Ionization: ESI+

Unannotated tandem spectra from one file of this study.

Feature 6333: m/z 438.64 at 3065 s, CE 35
{348.84, 47}; {366.72, 100}; {379.25, 34}; {393.57, 46}; {394.74, 64}; {412.01, 34}; {412.75, 40}; {420.05, 36}; {428.74, 36}; {438.87, 45}

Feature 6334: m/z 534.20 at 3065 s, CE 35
{476.44, 69}; {489.92, 56}; {490.81, 58}; {505.80, 48}; {515.74, 77}; {516.62, 76}; {517.54, 63}; {521.90, 84}; {524.37, 78}; {525.48, 100}

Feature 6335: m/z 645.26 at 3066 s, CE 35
{571.65, 42}; {572.43, 30}; {601.16, 44}; {625.12, 30}; {626.32, 40}; {627.36, 36}; {628.63, 38}; {630.13, 41}; {632.90, 82}; {635.91, 100}

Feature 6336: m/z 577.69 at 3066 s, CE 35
{533.86, 60}; {534.73, 78}; {551.76, 47}; {559.15, 100}; {560.13, 46}; {563.22, 59}; {565.26, 54}; {567.48, 78}; {568.57, 85}; {569.62, 42}

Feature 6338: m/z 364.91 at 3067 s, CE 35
{276.84, 36}; {319.83, 49}; {320.79, 100}; {321.85, 36}; {338.84, 33}; {346.98, 31}; {355.01, 61}; {355.73, 29}; {361.89, 30}; {364.61, 67}

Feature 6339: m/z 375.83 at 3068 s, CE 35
{246.77, 49}; {264.68, 39}; {330.92, 50}; {331.85, 100}; {347.96, 30}; {356.96, 55}; {358.04, 54}; {365.94, 45}; {372.76, 33}; {375.92, 41}

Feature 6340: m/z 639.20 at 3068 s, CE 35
{566.36, 46}; {580.77, 42}; {596.01, 66}; {613.62, 40}; {621.11, 41}; {623.10, 41}; {625.34, 57}; {627.04, 67}; {629.62, 100}; {630.69, 63}

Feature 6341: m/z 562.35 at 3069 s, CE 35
{237.12, 44}; {518.10, 44}; {542.02, 82}; {544.16, 56}; {545.81, 32}; {547.07, 32}; {550.04, 69}; {552.69, 56}; {553.46, 100}; {554.18, 62}

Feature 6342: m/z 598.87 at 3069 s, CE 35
{524.80, 100}; {526.49, 57}; {537.57, 51}; {555.03, 49}; {581.55, 55}; {582.50, 68}; {583.81, 61}; {584.91, 75}; {586.64, 99}; {589.45, 96}

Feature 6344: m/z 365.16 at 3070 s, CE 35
{276.94, 39}; {319.83, 32}; {320.96, 100}; {321.99, 50}; {336.79, 27}; {338.08, 37}; {338.99, 27}; {353.47, 27}; {356.09, 26}; {364.87, 58}

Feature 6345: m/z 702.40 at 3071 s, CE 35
{611.78, 34}; {627.84, 34}; {629.60, 37}; {636.74, 42}; {684.15, 100}; {684.88, 33}; {686.12, 32}; {686.83, 38}; {689.74, 47}; {692.74, 61}

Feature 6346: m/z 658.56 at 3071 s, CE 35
{586.34, 29}; {592.87, 39}; {613.79, 29}; {639.79, 27}; {640.74, 56}; {642.49, 32}; {643.40, 30}; {644.01, 29}; {644.85, 27}; {649.39, 100}
